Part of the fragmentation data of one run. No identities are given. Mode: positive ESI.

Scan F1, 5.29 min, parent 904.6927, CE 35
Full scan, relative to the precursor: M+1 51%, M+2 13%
ms2 = [(828.433,88),(530.191,91),(352.912,100),(242.160,90),(155.060,76),(149.131,75)]

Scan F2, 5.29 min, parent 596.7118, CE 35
ms2 = [(579.484,33),(403.004,18),(309.725,18),(293.302,21),(198.985,17),(177.112,29),(133.086,75),(102.067,22),(98.930,17),(90.063,19),(89.060,100),(84.001,16)]

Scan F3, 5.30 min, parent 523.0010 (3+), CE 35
ms2 = [(837.556,11),(633.574,12),(455.590,10),(411.209,10),(313.481,11),(280.803,10),(221.138,21),(218.643,11),(211.162,9),(207.602,9),(177.112,28),(173.467,22),(173.457,100),(170.131,8),(168.807,8),(167.223,8),(156.189,9),(134.800,8),(134.267,7),(134.226,7),(133.086,49),(131.070,8)]

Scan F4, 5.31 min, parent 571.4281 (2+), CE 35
ms2 = [(980.175,17),(863.500,14),(840.214,14),(626.518,14),(563.416,15),(553.481,12),(342.346,13),(311.220,11),(299.939,11),(277.677,11),(261.904,11),(243.152,11),(238.759,12),(221.138,26),(221.058,11),(199.125,11),(177.112,47),(173.467,20),(173.458,100),(157.384,10),(133.086,87),(117.091,11)]

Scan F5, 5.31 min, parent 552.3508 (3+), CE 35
ms2 = [(1651.423,23),(859.784,22),(717.410,24),(535.455,100),(491.371,21),(460.756,18),(283.174,36),(277.809,18),(254.242,16),(243.151,20),(221.138,36),(194.040,20),(177.112,59),(174.418,15),(173.465,83),(173.455,97),(167.447,17),(159.535,14),(150.615,14)]

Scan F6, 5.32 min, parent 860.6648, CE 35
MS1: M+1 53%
ms2 = [(435.533,53),(431.905,53),(408.115,54),(369.849,48),(264.236,48),(201.904,46),(186.021,44),(184.941,47),(182.799,41),(181.959,47),(158.152,51),(150.924,46),(133.085,100),(97.954,30),(96.080,27)]

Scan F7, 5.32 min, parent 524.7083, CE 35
ms2 = [(354.867,20),(298.988,19),(283.175,21),(262.232,16),(177.112,40),(133.086,70),(89.059,100)]

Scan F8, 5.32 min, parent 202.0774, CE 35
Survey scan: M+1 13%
ms2 = [(202.077,100),(176.787,3),(137.825,3),(132.876,3),(108.927,3),(98.949,3),(56.019,3)]

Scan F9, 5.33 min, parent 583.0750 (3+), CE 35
ms2 = [(1278.348,15),(628.618,14),(538.536,44),(493.017,13),(417.241,15),(283.281,18),(282.279,16),(275.209,14),(195.897,13),(189.925,15),(177.111,24),(173.463,100),(173.454,27),(149.658,9)]

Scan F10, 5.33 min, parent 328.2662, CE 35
ms2 = [(304.231,42),(145.863,32),(117.073,54),(102.072,29),(98.984,52),(93.036,100),(89.059,40),(75.026,59)]

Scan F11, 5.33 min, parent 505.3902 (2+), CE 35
ms2 = [(791.960,14),(503.304,18),(437.726,14),(409.923,14),(399.551,13),(362.491,12),(362.222,42),(264.845,12),(199.125,17),(186.300,11),(177.183,11),(177.112,53),(173.460,26),(146.783,10),(144.395,10),(133.085,100),(117.091,10),(116.401,10),(113.546,7),(113.043,8),(104.528,8)]

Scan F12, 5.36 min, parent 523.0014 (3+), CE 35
ms2 = [(1303.147,13),(478.554,10),(367.604,10),(282.834,10),(267.247,9),(265.667,9),(250.374,8),(236.330,9),(233.548,8),(224.282,9),(219.381,9),(208.244,9),(179.105,9),(177.112,24),(173.467,15),(173.458,100),(170.863,9),(162.552,8),(155.071,8),(152.395,8),(152.263,9),(133.085,63)]

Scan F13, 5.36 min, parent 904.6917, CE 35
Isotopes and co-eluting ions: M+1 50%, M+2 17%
ms2 = [(831.913,60),(551.731,59),(288.904,53),(226.795,49),(203.932,50),(133.086,100),(113.892,41),(112.119,39),(109.924,35)]

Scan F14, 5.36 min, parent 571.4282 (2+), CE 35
ms2 = [(1132.211,15),(1072.891,17),(891.312,16),(612.608,15),(573.493,16),(528.496,16),(517.492,17),(428.763,19),(341.339,17),(310.849,14),(290.495,17),(221.138,16),(184.944,14),(177.112,34),(173.459,25),(135.237,12),(133.086,100),(129.682,10),(124.448,11),(121.249,10),(110.301,10),(107.740,9)]

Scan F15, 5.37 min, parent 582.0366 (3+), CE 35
ms2 = [(1102.642,44),(585.829,41),(575.642,39),(537.534,90),(532.336,38),(467.969,38),(415.251,36),(282.279,70),(243.151,48),(221.138,73),(215.074,40),(179.431,42),(177.112,100),(173.464,64),(173.456,50),(147.384,39),(147.376,70),(147.367,49),(147.359,96),(147.350,67),(147.342,41),(147.333,36)]

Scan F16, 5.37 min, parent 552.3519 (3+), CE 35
ms2 = [(1582.679,15),(905.412,15),(535.457,61),(496.224,12),(492.272,12),(377.052,14),(372.849,11),(327.199,12),(263.596,11),(221.519,14),(213.477,10),(212.832,9),(199.125,28),(177.112,41),(176.120,10),(175.815,12),(173.469,20),(173.459,100),(162.041,10)]

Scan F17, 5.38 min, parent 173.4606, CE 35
ms2 = [(146.168,99),(111.022,100),(103.131,96),(100.870,99)]

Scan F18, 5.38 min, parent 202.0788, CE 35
ms2 = [(202.078,100),(173.459,9),(165.723,3),(147.408,4),(147.370,4),(147.361,6),(147.350,7),(147.340,3),(126.552,3),(104.699,4),(100.770,3),(91.016,3),(67.984,3),(65.539,3),(62.729,3),(62.253,3),(61.261,4),(54.235,4)]

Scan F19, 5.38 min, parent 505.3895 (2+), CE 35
ms2 = [(767.495,15),(756.911,14),(538.714,12),(440.474,12),(427.497,12),(424.675,11),(362.722,16),(362.223,19),(342.343,11),(276.741,11),(269.872,11),(221.639,14),(221.138,24),(187.201,12),(182.016,16),(177.112,61),(175.536,10),(173.465,47),(173.455,53),(166.784,11),(155.098,15),(133.086,100)]

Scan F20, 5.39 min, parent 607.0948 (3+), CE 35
ms2 = [(1784.148,14),(1614.568,15),(1502.943,15),(1428.935,13),(1168.856,20),(604.613,14),(591.360,30),(452.533,14),(428.725,13),(397.972,15),(260.978,11),(246.870,12),(243.008,12),(239.466,13),(228.000,13),(221.138,12),(211.606,13),(195.893,13),(177.112,20),(173.462,100),(173.453,16),(165.797,12)]

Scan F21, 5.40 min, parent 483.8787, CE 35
ms2 = [(418.778,15),(293.356,14),(283.175,19),(177.112,21),(133.085,38),(101.049,13),(89.059,100)]

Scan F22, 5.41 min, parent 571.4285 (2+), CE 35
ms2 = [(949.720,17),(592.359,17),(563.416,22),(517.374,12),(433.636,12),(428.762,14),(370.014,13),(365.317,12),(361.478,13),(358.351,14),(244.717,10),(240.935,14),(221.137,14),(199.125,20),(183.452,10),(177.112,57),(173.460,20),(162.128,10),(155.384,10),(134.089,18),(133.085,100),(117.090,16)]

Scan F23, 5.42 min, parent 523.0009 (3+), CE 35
ms2 = [(1422.764,9),(1398.421,9),(685.174,7),(634.884,8),(570.365,8),(566.311,6),(466.917,7),(330.710,8),(283.406,8),(272.595,9),(260.239,8),(247.003,7),(233.531,6),(214.454,7),(199.125,13),(184.765,7),(177.111,17),(173.467,14),(173.457,100),(166.233,7),(152.519,6),(133.085,38)]

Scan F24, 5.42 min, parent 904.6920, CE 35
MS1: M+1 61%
ms2 = [(834.984,58),(635.396,50),(339.730,59),(281.136,47),(256.858,47),(223.957,49),(177.112,42),(150.957,39),(133.086,100),(102.001,30)]

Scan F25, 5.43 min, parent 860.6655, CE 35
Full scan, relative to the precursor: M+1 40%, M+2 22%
ms2 = [(312.224,100),(294.002,96),(263.964,84),(185.783,73),(117.924,83),(110.066,52)]

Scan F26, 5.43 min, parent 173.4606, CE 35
ms2 = [(132.871,82),(95.045,100),(76.979,88),(68.948,79)]

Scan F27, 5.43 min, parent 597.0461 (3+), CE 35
ms2 = [(1258.662,19),(1158.807,22),(1091.227,19),(955.502,19),(580.485,34),(579.482,71),(526.254,18),(452.305,19),(238.966,18),(221.138,28),(190.421,14),(190.277,18),(177.112,33),(173.465,78),(173.455,100),(171.616,17),(156.793,13),(150.725,16)]

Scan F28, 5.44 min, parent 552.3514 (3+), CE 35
ms2 = [(535.456,37),(506.036,11),(399.954,9),(278.975,9),(252.430,9),(243.150,13),(221.138,16),(211.664,9),(211.342,8),(199.125,14),(191.551,10),(187.132,8),(177.112,30),(173.460,100),(165.381,8)]

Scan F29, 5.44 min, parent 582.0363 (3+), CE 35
ms2 = [(1496.262,31),(1064.704,31),(980.943,33),(939.115,31),(899.215,30),(639.062,30),(537.535,100),(373.019,25),(332.072,27),(282.280,40),(267.541,25),(230.356,29),(221.138,37),(200.165,26),(177.112,64),(173.459,77),(161.384,26),(147.374,43),(147.367,49),(147.358,57),(147.349,59),(147.332,26)]

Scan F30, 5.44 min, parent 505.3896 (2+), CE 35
ms2 = [(596.755,13),(547.334,16),(522.560,13),(503.309,26),(459.281,16),(381.469,14),(362.725,19),(362.222,24),(341.342,11),(316.657,11),(283.174,11),(221.138,35),(217.118,10),(199.125,20),(177.112,43),(173.461,100),(173.452,16),(170.718,10),(152.182,9),(133.086,96),(111.116,8),(102.288,8)]

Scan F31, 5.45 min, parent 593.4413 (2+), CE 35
ms2 = [(821.120,28),(686.516,26),(317.494,25),(306.748,23),(302.572,27),(299.610,28),(207.961,22),(202.263,23),(190.950,27),(184.339,24),(177.112,29),(174.451,21),(173.460,100),(142.034,23),(134.949,21),(133.086,63),(125.732,22),(109.810,21)]

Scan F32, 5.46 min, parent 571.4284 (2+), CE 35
ms2 = [(993.738,15),(963.360,18),(563.917,16),(428.764,16),(371.226,14),(342.344,13),(324.286,11),(311.281,13),(291.269,11),(283.173,16),(253.054,12),(221.639,25),(221.138,15),(206.755,12),(199.124,12),(180.399,12),(177.112,41),(173.461,30),(166.550,12),(151.078,12),(134.089,23),(133.085,100)]

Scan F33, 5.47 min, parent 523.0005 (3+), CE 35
ms2 = [(1439.086,18),(1371.405,18),(1211.130,17),(1056.215,17),(1056.060,17),(914.942,16),(824.493,17),(720.821,16),(334.300,16),(334.149,17),(294.387,16),(277.470,15),(242.161,19),(239.591,15),(224.799,14),(221.138,26),(199.125,24),(177.112,55),(173.466,22),(173.457,100),(141.411,14),(133.085,82)]

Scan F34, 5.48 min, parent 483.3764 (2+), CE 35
ms2 = [(844.339,14),(537.140,13),(442.591,14),(284.178,18),(283.175,15),(249.295,13),(211.070,12),(186.763,12),(178.837,11),(177.111,23),(173.466,23),(173.457,100),(165.501,12),(133.086,46),(129.181,13),(125.680,9),(123.501,10),(104.459,7),(96.303,8)]

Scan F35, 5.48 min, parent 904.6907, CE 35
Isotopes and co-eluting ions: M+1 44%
ms2 = [(888.663,98),(795.625,93),(698.750,91),(325.767,97),(159.140,68),(149.908,70),(147.174,55),(133.086,100),(126.849,50),(125.046,60),(119.011,64),(109.905,46)]

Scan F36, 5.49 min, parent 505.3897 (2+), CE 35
ms2 = [(711.219,8),(656.564,8),(635.387,12),(591.360,9),(583.881,10),(573.216,8),(547.328,15),(503.305,10),(362.222,13),(350.603,8),(345.086,7),(334.388,7),(221.138,17),(219.411,7),(218.137,8),(199.124,8),(196.011,8),(191.398,7),(182.976,7),(177.112,33),(173.459,100),(133.085,66)]

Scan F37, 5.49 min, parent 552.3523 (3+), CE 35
ms2 = [(1291.059,9),(1234.073,8),(805.899,8),(752.246,8),(649.382,7),(616.456,9),(535.456,45),(331.316,8),(323.469,7),(295.824,7),(283.175,9),(222.870,6),(221.138,14),(188.304,6),(177.112,22),(173.460,100),(158.230,7),(152.408,6),(151.307,5),(149.989,6),(148.731,6),(137.895,6)]

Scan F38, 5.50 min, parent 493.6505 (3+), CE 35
ms2 = [(689.848,12),(657.986,12),(645.161,13),(525.569,10),(470.802,18),(407.794,11),(283.174,12),(238.782,12),(225.801,9),(221.138,15),(188.227,9),(177.112,27),(173.467,23),(173.459,100),(168.354,9),(155.641,12),(155.098,10),(151.183,8),(133.085,48),(128.846,8)]

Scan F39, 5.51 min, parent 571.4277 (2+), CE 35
ms2 = [(731.708,12),(689.869,11),(519.082,12),(387.425,12),(353.215,13),(341.343,13),(263.249,11),(242.365,11),(232.230,10),(231.981,10),(221.137,19),(210.706,12),(177.112,41),(174.231,10),(173.462,90),(166.469,10),(142.984,9),(142.838,8),(134.089,10),(133.085,100),(131.069,12),(117.091,11)]

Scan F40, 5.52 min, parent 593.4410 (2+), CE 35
ms2 = [(585.931,37),(425.358,32),(388.782,27),(388.581,31),(322.249,28),(258.488,28),(258.472,31),(188.383,27),(177.112,44),(173.731,26),(173.461,44),(163.958,29),(147.388,25),(147.378,32),(147.369,56),(147.359,77),(147.349,34),(147.340,29),(143.753,23),(134.892,22),(133.086,100),(118.454,22)]

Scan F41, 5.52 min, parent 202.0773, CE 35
ms2 = [(202.077,100),(177.155,3),(142.896,3),(122.065,3),(120.988,3),(117.944,3),(110.084,3),(108.884,3),(107.994,3),(104.100,3),(102.091,5),(57.070,4)]

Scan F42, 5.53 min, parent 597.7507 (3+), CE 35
ms2 = [(1345.049,50),(1122.817,53),(859.304,54),(580.487,100),(565.349,58),(289.598,44),(245.837,44),(221.139,38),(177.112,97),(174.018,35),(173.463,67),(173.456,62),(147.382,42),(147.372,44),(147.364,58),(147.355,94),(147.346,55),(147.339,55)]

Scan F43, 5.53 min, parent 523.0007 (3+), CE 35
ms2 = [(1360.089,24),(1329.737,20),(908.732,24),(374.353,18),(336.366,18),(306.098,18),(283.175,22),(273.223,17),(227.074,18),(221.138,35),(199.414,18),(199.125,34),(197.745,16),(177.112,56),(173.464,93),(173.455,80),(158.060,15),(154.674,14),(152.684,14),(148.982,15),(133.086,100)]

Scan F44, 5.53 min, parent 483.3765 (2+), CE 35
ms2 = [(676.403,30),(503.305,47),(340.208,57),(331.046,31),(329.309,29),(259.410,31),(206.886,29),(199.124,32),(184.372,26),(179.086,27),(177.112,66),(173.456,60),(171.408,23),(160.203,27),(151.061,23),(143.936,28),(143.854,22),(139.440,26),(133.086,100),(112.777,20),(110.388,20),(102.494,24)]

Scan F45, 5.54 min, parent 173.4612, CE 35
ms2 = [(154.096,100),(148.025,90),(110.895,95),(107.959,88),(50.080,87)]

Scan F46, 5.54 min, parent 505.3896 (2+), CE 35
ms2 = [(878.464,13),(831.828,15),(660.220,12),(644.539,12),(606.381,12),(591.356,20),(459.283,13),(446.833,12),(362.222,27),(310.271,13),(303.805,12),(221.138,21),(201.973,11),(199.125,12),(184.058,12),(177.112,47),(173.464,96),(173.455,86),(155.099,13),(133.085,100),(115.163,9),(114.191,8)]

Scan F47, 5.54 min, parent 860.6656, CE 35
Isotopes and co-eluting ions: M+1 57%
ms2 = [(626.638,100),(463.999,94),(343.700,82),(246.892,77),(230.109,67),(137.006,60),(133.085,73),(123.132,52),(101.107,42),(94.901,41)]

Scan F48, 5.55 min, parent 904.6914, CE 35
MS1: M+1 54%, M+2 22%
ms2 = [(685.128,61),(680.651,49),(639.573,44),(274.208,43),(133.086,100)]

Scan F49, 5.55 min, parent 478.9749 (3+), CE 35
ms2 = [(1049.888,28),(803.290,24),(797.178,25),(667.380,25),(226.636,24),(191.822,20),(185.642,20),(177.111,45),(173.465,86),(173.455,100),(164.271,18),(158.426,17),(155.323,19),(152.423,18),(151.907,17),(143.631,19),(133.085,87)]

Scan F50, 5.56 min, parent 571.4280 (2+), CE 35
ms2 = [(949.716,12),(748.806,12),(697.442,12),(662.364,10),(563.416,16),(428.762,20),(221.138,12),(199.125,10),(191.704,9),(177.112,29),(173.460,31),(136.870,8),(133.085,100),(129.110,7),(123.945,7),(120.020,6),(119.739,7),(117.091,9)]

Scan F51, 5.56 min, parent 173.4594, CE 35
ms2 = [(173.457,100),(153.679,28),(135.658,30),(120.363,40),(98.985,31),(95.469,31),(86.052,36),(78.215,34),(78.138,32),(54.753,35),(54.204,36),(50.940,31)]

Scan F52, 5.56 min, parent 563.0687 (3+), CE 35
ms2 = [(1126.830,13),(929.565,13),(848.580,14),(669.089,15),(547.332,38),(539.103,13),(517.132,13),(493.984,13),(468.274,11),(455.072,13),(446.605,13),(353.219,18),(283.176,24),(276.960,14),(276.479,12),(231.936,11),(221.138,25),(206.987,12),(177.112,38),(173.463,100),(173.454,29),(144.123,10)]

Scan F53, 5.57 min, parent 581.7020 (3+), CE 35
ms2 = [(1343.406,13),(1106.996,13),(1063.923,13),(910.869,14),(851.205,14),(537.534,13),(333.003,13),(282.280,34),(227.973,11),(221.138,18),(210.464,11),(204.356,15),(199.125,13),(189.328,11),(177.112,24),(173.460,100),(168.877,11),(167.949,10),(159.401,10),(154.263,10)]

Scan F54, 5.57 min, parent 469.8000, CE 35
ms2 = [(332.860,26),(283.174,33),(133.085,32),(105.070,33),(89.059,100)]

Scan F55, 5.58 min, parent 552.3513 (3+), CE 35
ms2 = [(1403.021,15),(1356.828,17),(1040.561,16),(990.836,16),(535.455,100),(503.105,16),(341.487,15),(338.324,15),(299.116,15),(295.642,18),(276.521,14),(228.465,15),(221.138,39),(177.112,52),(173.460,52),(165.992,13),(152.133,13),(142.562,10)]

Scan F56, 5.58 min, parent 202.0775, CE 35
ms2 = [(202.077,100),(102.091,5),(90.991,3),(74.972,3),(65.094,3)]

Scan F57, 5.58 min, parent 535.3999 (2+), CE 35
ms2 = [(665.480,28),(489.806,65),(471.796,57),(347.180,27),(335.328,26),(333.329,26),(318.792,43),(308.803,32),(237.605,22),(221.138,38),(199.125,31),(198.153,21),(181.523,23),(177.112,30),(173.460,57),(158.654,22),(147.374,23),(147.364,37),(147.354,51),(147.345,22),(133.085,100),(119.454,21)]

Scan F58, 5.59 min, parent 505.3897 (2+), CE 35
ms2 = [(1010.439,15),(814.471,17),(812.254,13),(652.413,13),(591.358,15),(560.695,13),(547.331,24),(373.026,12),(370.736,15),(362.222,50),(357.935,13),(347.906,11),(254.030,12),(249.672,13),(247.141,12),(221.138,32),(216.023,13),(201.901,11),(177.112,40),(173.459,38),(146.685,11),(133.086,100)]

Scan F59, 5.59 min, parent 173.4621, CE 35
ms2 = [(173.463,100),(102.317,31),(91.064,30),(81.971,31),(75.454,34),(71.312,28),(64.806,30),(58.194,27),(52.592,29)]

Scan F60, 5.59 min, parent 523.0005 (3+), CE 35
ms2 = [(1392.699,11),(1184.836,10),(823.234,9),(717.851,8),(652.056,9),(309.080,9),(276.264,8),(262.583,8),(221.138,11),(204.228,8),(199.125,10),(191.146,9),(180.755,7),(177.111,22),(173.458,100),(159.499,6),(155.708,6),(155.098,10),(144.032,6),(133.430,7),(133.086,39)]

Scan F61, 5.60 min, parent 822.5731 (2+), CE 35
ms2 = [(1527.224,9),(1088.896,9),(931.095,8),(841.593,8),(822.579,11),(613.280,11),(388.142,8),(372.566,7),(227.985,8),(224.522,7),(215.615,7),(173.458,100),(162.527,6)]

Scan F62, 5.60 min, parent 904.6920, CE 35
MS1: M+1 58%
ms2 = [(668.029,45),(652.915,51),(566.107,61),(486.128,50),(486.086,42),(346.744,50),(322.384,46),(277.749,45),(180.855,39),(177.112,44),(172.824,35),(171.799,34),(133.086,100),(105.958,25)]

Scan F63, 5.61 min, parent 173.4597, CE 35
ms2 = [(173.462,100),(78.338,9),(69.919,8),(68.531,8),(67.897,10),(66.483,8),(61.694,10)]

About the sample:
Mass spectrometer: Obitrap ID-X Tribrid
Study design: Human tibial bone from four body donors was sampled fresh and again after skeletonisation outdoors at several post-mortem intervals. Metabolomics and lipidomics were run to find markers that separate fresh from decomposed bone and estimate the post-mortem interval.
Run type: blank
Method: HILIC, positive ESI, metabolomics
Data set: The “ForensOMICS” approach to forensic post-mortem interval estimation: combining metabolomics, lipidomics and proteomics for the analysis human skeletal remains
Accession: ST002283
